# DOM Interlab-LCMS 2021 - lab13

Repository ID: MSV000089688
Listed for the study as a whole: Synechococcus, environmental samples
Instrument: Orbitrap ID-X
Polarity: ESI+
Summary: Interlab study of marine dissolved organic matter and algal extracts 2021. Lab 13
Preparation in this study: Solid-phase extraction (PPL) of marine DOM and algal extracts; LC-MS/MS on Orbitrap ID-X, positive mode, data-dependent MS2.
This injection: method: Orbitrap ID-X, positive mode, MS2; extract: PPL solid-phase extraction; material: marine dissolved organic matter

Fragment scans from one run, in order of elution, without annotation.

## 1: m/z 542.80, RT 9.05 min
(173.54,1000); (477.69,764); (477.65,761); (495.68,735); (509.71,685); (131.20,645); (417.57,502); (449.63,467); (510.71,448); (445.59,447); (527.74,434); (375.52,411); (496.68,404); (73.14,382); (435.60,377); (459.66,376); (463.62,369); (385.51,342)

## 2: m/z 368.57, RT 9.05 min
(351.53,1000); (333.50,811); (277.42,606); (273.42,552); (259.39,529); (231.33,488); (319.47,484); (291.41,431); (305.48,416); (351.49,394); (319.43,383); (291.45,376); (259.35,368); (245.36,353); (301.44,349); (217.34,321)

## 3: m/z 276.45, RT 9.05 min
(195.30,1000); (111.15,811); (149.24,772); (227.35,760); (121.22,170); (177.27,160); (181.30,159); (131.22,129); (107.19,88); (259.41,48); (161.24,37); (143.21,35); (167.27,33)

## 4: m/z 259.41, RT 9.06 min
(111.15,1000); (149.24,944); (195.29,699); (121.22,302); (131.22,208); (107.19,167); (177.27,160); (181.30,140); (227.35,131); (93.16,83); (67.12,63); (79.13,62); (167.27,49); (115.19,47); (143.21,46); (129.18,36)

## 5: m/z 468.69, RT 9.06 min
(433.62,1000); (419.59,878); (451.64,853); (401.56,626); (433.65,564); (373.53,445); (391.56,440); (359.50,408); (405.59,375); (387.56,354); (451.68,354); (341.48,351); (355.51,332); (313.45,323); (419.55,320); (415.62,301); (387.53,299); (468.69,288)

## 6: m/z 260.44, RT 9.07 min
(193.31,1000); (211.34,646); (165.29,615); (150.25,588); (111.15,547); (101.12,526); (196.30,518); (111.23,417); (112.16,324); (137.23,302); (69.14,282); (183.32,279); (57.09,275); (147.26,265); (119.20,248); (149.24,244); (115.15,205); (175.29,202)

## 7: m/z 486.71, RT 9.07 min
(421.60,1000); (453.63,684); (439.63,650); (421.57,649); (453.66,634); (439.60,616); (389.55,573); (361.49,530); (393.54,523); (407.57,492); (343.49,483); (407.54,451); (379.52,440); (403.57,424); (440.60,413); (169.25,384); (375.52,380); (471.66,298)

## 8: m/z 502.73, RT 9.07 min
(435.60,1000); (453.63,972); (467.66,680); (407.57,661); (375.52,604); (173.55,571); (485.69,567); (467.69,524); (435.63,484); (417.57,468); (454.63,444); (167.24,435); (343.46,426); (453.66,417); (393.54,410); (315.44,405); (403.54,400); (421.57,396)

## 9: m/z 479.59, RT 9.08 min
(479.59,1000); (479.66,775); (463.66,352); (445.63,340); (479.70,241); (479.63,222); (93.16,221); (117.19,192); (431.60,192); (133.23,178); (413.57,169); (79.13,163); (105.17,162); (403.57,160); (91.14,158); (417.60,157); (135.21,152); (447.61,151)

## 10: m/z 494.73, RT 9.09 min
(459.66,1000); (477.69,912); (445.63,629); (399.58,506); (459.69,487); (445.59,465); (427.60,461); (494.76,436); (417.60,433); (477.72,423); (477.65,408); (441.66,403); (173.54,364); (96.18,361); (494.70,352); (413.61,315); (441.63,303); (431.63,291)

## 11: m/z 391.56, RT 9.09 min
(391.61,1000); (149.17,183); (391.56,127); (375.55,76); (391.52,67); (173.54,53); (331.48,47); (359.50,46); (313.45,43); (373.53,40); (357.52,38); (299.42,35); (341.48,33); (253.37,32); (267.40,32); (159.27,30); (257.37,30); (167.20,27)

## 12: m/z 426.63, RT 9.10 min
(377.53,1000); (409.59,989); (391.56,958); (331.48,786); (359.51,656); (349.51,526); (317.45,459); (299.42,394); (363.54,383); (145.23,383); (313.45,355); (271.40,351); (409.56,335); (377.50,327); (257.37,309); (426.64,304)

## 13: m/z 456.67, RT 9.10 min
(409.56,1000); (423.62,745); (391.56,709); (423.59,693); (409.59,619); (391.53,492); (363.50,451); (349.47,450); (441.61,434); (381.53,410); (331.45,385); (363.54,377); (303.42,375); (377.50,330); (373.54,324); (331.48,321)

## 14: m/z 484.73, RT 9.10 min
(435.60,1000); (467.65,895); (449.66,864); (449.63,858); (417.57,749); (417.60,676); (467.69,629); (435.63,610); (375.52,588); (389.55,533); (357.49,509); (403.54,466); (407.57,443); (389.58,428); (436.60,427); (329.46,399); (431.63,389); (403.57,369)

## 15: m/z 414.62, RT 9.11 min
(365.52,1000); (379.55,949); (347.49,760); (319.47,693); (397.58,594); (337.50,469); (397.54,464); (287.41,445); (305.44,416); (259.39,410); (365.48,402); (301.44,386); (337.46,340); (333.46,325); (351.53,308); (241.36,303); (414.71,186)

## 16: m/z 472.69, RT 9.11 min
(423.58,1000); (437.61,770); (405.56,581); (377.53,550); (345.48,535); (363.50,509); (423.62,488); (437.65,475); (455.64,474); (405.59,426); (391.53,416); (317.45,398); (395.56,394); (373.50,367); (303.42,333); (359.50,307); (424.59,294); (455.68,259)

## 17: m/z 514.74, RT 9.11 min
(465.64,1000); (131.20,956); (447.64,826); (447.61,762); (479.67,738); (419.59,676); (497.69,570); (479.70,559); (466.64,516); (465.67,512); (405.56,449); (429.62,440); (387.53,439); (448.61,439); (433.58,433); (401.59,382); (415.59,372); (461.67,370)

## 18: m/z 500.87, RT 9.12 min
(117.21,1000); (175.31,539); (483.83,465); (233.41,300); (484.84,219); (465.67,174); (433.62,167); (451.64,157); (115.19,144); (500.88,118); (433.58,113); (291.50,98); (451.61,97); (405.59,97); (483.70,86); (401.56,83); (118.21,80); (465.64,76)

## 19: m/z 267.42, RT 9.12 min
(207.34,1000); (235.37,900); (267.42,809); (217.34,415); (97.16,308); (193.31,296); (189.31,218); (151.26,172); (93.16,152); (123.20,150); (151.23,148); (95.18,134); (139.21,133); (111.19,113); (129.22,88); (69.14,82)

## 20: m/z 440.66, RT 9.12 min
(405.59,1000); (423.62,924); (391.56,887); (229.37,864); (373.53,621); (391.53,583); (345.51,541); (423.58,512); (313.45,372); (327.48,353); (345.48,349); (363.50,349); (363.54,343); (405.56,338); (377.57,320); (331.48,306); (440.77,266); (440.66,223)

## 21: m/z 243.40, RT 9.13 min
(243.40,1000); (161.29,795); (165.29,728); (193.31,572); (147.26,563); (57.09,455); (179.32,436); (95.18,426); (93.16,406); (81.15,360); (189.31,319); (113.17,292); (91.14,281); (119.20,257); (95.14,245); (109.17,244); (55.07,56)

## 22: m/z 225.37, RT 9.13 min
(109.17,1000); (193.31,616); (57.09,469); (137.23,440); (95.18,389); (151.23,375); (165.29,326); (95.14,300); (147.26,253); (119.20,248); (105.17,203); (93.16,195); (81.15,193); (91.14,189); (225.37,158); (121.22,142); (85.04,112); (118.10,80)

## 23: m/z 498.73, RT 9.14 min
(462.73,1000); (463.66,855); (449.63,838); (431.60,682); (481.68,571); (498.82,508); (463.69,477); (337.59,459); (403.57,458); (431.63,390); (463.73,382); (371.52,357); (385.55,353); (449.66,316); (481.72,314); (389.55,311); (449.59,308); (432.60,299)

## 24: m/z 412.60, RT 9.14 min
(145.23,1000); (73.14,695); (412.57,573); (278.40,333); (363.50,279); (395.56,244); (377.53,191); (317.45,159); (335.48,151); (107.16,140); (377.57,133); (345.48,131); (303.42,129); (285.39,115); (257.37,107); (345.51,105); (395.66,90)

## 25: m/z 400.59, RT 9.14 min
(351.49,1000); (305.44,628); (365.52,611); (383.55,604); (273.38,559); (333.46,483); (245.36,450); (291.41,449); (323.47,436); (263.39,351); (231.33,346); (318.42,332); (319.43,328); (337.50,317); (277.42,313); (173.54,302)

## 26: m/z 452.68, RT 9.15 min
(452.57,1000); (138.26,731); (417.60,715); (435.63,655); (403.57,546); (385.55,387); (357.52,325); (375.55,271); (452.68,254); (452.64,248); (435.60,238); (417.64,234); (371.55,232); (417.57,223); (389.58,221); (403.54,216); (361.52,198); (435.67,141)

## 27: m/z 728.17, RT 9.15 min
(728.18,1000); (710.15,185); (711.15,112); (692.12,55); (693.12,30); (173.55,25); (674.09,17); (173.54,10); (710.22,9); (675.09,9); (728.03,8); (693.96,7); (675.94,6); (656.06,6)

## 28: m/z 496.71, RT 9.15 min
(461.67,1000); (479.70,867); (447.61,846); (461.64,699); (479.67,698); (447.64,678); (429.62,531); (429.58,478); (401.59,477); (433.61,453); (401.56,448); (443.65,443); (419.59,437); (89.13,436); (461.71,409); (173.55,354); (387.53,346); (373.53,340)

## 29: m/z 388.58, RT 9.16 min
(339.48,1000); (303.46,822); (261.37,514); (293.43,447); (321.45,432); (247.34,406); (233.35,402); (353.51,378); (388.71,372); (347.53,359); (219.32,351); (307.42,346); (279.40,342); (201.29,319); (325.49,315); (388.56,297); (311.46,296)

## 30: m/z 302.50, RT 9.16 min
(253.39,1000); (207.34,646); (235.37,479); (217.34,277); (189.31,253); (271.42,232); (139.21,170); (123.17,165); (285.45,153); (171.29,131); (147.26,122); (113.17,96); (83.17,58); (95.14,55); (95.18,50); (157.24,48); (254.40,45)
